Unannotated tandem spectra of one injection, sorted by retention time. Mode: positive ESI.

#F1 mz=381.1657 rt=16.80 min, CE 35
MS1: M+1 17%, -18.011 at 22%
#peak_mz;norm. int.
364.142;100
293.139;80
312.979;71
251.205;69
363.133;44
250.126;28
311.955;21
249.146;10
163.107;5
305.248;2
371.964;2
288.114;1
322.244;1
232.277;1

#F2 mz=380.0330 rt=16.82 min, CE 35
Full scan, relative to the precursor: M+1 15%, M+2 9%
#peak_mz;norm. int.
311.891;100

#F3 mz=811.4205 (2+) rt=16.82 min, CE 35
#peak_mz;norm. int.
736.795;100
680.442;48
737.401;30
788.370;21
1165.533;18
666.233;14
722.783;12
793.701;11
679.835;9
1164.568;9
1222.543;8
728.035;8
1066.496;7
723.400;6
1166.517;6
789.114;5
802.082;5
738.062;5
308.129;4
667.058;4
1065.424;4
1221.798;3
1067.425;3
994.429;3
995.422;3
1223.533;2
681.542;2
439.206;2
794.540;2
538.339;1
1137.517;1
671.872;1
456.311;1
714.852;1
996.496;1
724.137;1

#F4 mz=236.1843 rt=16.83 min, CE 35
#peak_mz;norm. int.
86.096;100
166.172;3
219.153;2
217.963;1

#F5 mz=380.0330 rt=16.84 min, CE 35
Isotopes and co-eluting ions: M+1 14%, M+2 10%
#peak_mz;norm. int.
311.936;100

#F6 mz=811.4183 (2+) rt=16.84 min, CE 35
#peak_mz;norm. int.
736.785;100
680.262;58
737.437;32
788.440;25
1165.610;25
722.829;14
666.232;12
681.053;11
1164.652;9
794.033;8
1066.550;7
728.538;6
1222.692;6
1222.000;5
1166.684;5
666.941;4
723.505;4
308.236;4
793.310;4
994.449;3
727.589;3
802.525;3
1065.568;3
456.260;2
995.406;2
671.282;2
801.913;2
789.591;2
538.434;2
658.569;2
1223.510;2
1067.557;2
780.738;2
682.068;2
667.595;2
657.514;2

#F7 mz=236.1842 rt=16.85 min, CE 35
#peak_mz;norm. int.
87.110;100
166.201;5
218.085;3
219.197;3
190.235;1

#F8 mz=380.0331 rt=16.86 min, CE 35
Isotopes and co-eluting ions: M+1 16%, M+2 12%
#peak_mz;norm. int.
311.939;100

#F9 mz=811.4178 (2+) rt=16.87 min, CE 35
#peak_mz;norm. int.
736.780;100
680.235;55
737.462;30
1165.554;19
788.362;16
666.161;16
722.794;15
680.949;14
1164.553;10
1222.556;9
1066.469;8
794.110;8
789.118;7
723.448;6
1166.500;5
1221.683;5
728.036;5
1065.522;5
793.326;4
666.833;4
801.890;4
995.472;4
994.295;4
1223.560;3
802.514;3
1067.497;3
538.193;2
780.121;2
308.203;2
439.269;2
672.164;2
1137.455;2
555.261;1
626.302;1
1359.687;1
658.221;1

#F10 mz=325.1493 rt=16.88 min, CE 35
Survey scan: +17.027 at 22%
#peak_mz;norm. int.
269.181;100
163.110;53
268.161;39
307.020;30
308.036;23
181.124;13
283.088;7
281.994;5
288.991;4
145.041;4
297.203;3
221.256;3
213.173;3
293.199;3
310.185;3
212.061;2
223.235;2
243.788;2
309.221;2
261.132;2
277.176;2
239.064;1
316.783;1
318.771;1
235.219;1
315.951;1

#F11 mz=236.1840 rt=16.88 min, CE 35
#peak_mz;norm. int.
86.090;100
166.173;3
217.992;2
219.192;1

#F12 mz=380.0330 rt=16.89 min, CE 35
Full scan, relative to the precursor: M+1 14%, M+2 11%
#peak_mz;norm. int.
311.966;100

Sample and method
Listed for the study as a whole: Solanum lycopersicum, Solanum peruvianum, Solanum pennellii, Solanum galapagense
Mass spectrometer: LTQ-FT (Thermo Fisher Scientific)
Sample: tissue: fruit; organism: Solanum habrochaites; cultivar: LA1777
Title: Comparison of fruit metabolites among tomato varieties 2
